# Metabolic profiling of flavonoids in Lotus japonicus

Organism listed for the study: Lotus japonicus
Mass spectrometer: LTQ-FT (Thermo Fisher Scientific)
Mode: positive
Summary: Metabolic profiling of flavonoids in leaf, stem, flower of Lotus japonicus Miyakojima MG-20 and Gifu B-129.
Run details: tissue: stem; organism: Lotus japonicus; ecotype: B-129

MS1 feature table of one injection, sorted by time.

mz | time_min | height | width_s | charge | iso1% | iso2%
445.193 | 6.99 | 2.5e4 | 5 | - | - | -
811.417 | 6.99 | 2.5e4 | 32 | - | - | -
249.206 | 7.00 | 2.1e4 | 7 | - | - | -
664.116 | 7.05 | 1.0e5 | 5 | - | - | -
214.119 | 7.05 | 9.6e4 | 3 | - | - | -
331.197 | 7.05 | 5.0e4 | 3 | - | - | -
645.163 | 7.05 | 2.8e4 | 5 | - | - | -
403.135 | 7.05 | 2.1e4 | 4 | - | - | -
666.224 | 7.07 | 1.1e5 | 4 | 1 | 41 | -
662.214 | 7.07 | 4.8e4 | 5 | - | - | -
201.123 | 7.07 | 3.7e4 | 4 | - | - | -
341.128 | 7.09 | 1.0e5 | 4 | - | - | -
512.148 | 7.10 | 2.1e4 | 3 | - | - | -
381.077 | 7.12 | 6.0e4 | 3 | - | - | -
249.206 | 7.16 | 2.4e4 | 4 | - | - | -
569.827 | 7.20 | 2.1e4 | 196 | - | - | -
378.035 | 7.22 | 3.9e4 | 28 | - | - | -
266.232 | 7.22 | 2.0e4 | 4 | - | - | -
360.150 | 7.24 | 2.3e4 | 23 | - | - | -
249.206 | 7.25 | 2.8e4 | 6 | - | - | -
266.232 | 7.30 | 2.2e4 | 10 | - | - | -
249.206 | 7.32 | 2.6e4 | 6 | 1 | 28 | -
380.032 | 7.32 | 3.5e4 | 8 | - | - | -
381.079 | 7.36 | 3.4e4 | 9 | - | - | -
561.839 | 7.36 | 2.9e4 | 24 | 2 | 67 | -
812.990 | 7.36 | 2.3e4 | 16 | - | - | -
1126.686 | 7.38 | 2.0e4 | 53 | - | - | -
381.134 | 7.39 | 9.4e4 | 3 | - | - | -
610.284 | 7.39 | 7.1e4 | 33 | - | - | -
816.984 | 7.39 | 5.0e4 | 16 | - | - | -
815.991 | 7.39 | 1.8e4 | 12 | - | - | -
249.206 | 7.41 | 2.5e4 | 10 | 1 | 16 | -
814.987 | 7.46 | 5.3e4 | 16 | - | - | -
378.035 | 7.46 | 5.2e4 | 14 | - | - | -
817.988 | 7.46 | 2.2e4 | 13 | - | - | -
818.981 | 7.47 | 3.2e4 | 14 | - | - | -
381.079 | 7.48 | 9.8e4 | 3 | 1 | 15 | -
365.104 | 7.50 | 4.3e4 | 4 | - | - | -
287.161 | 7.50 | 3.3e4 | 3 | - | - | -
360.150 | 7.60 | 1.7e4 | 5 | - | - | -
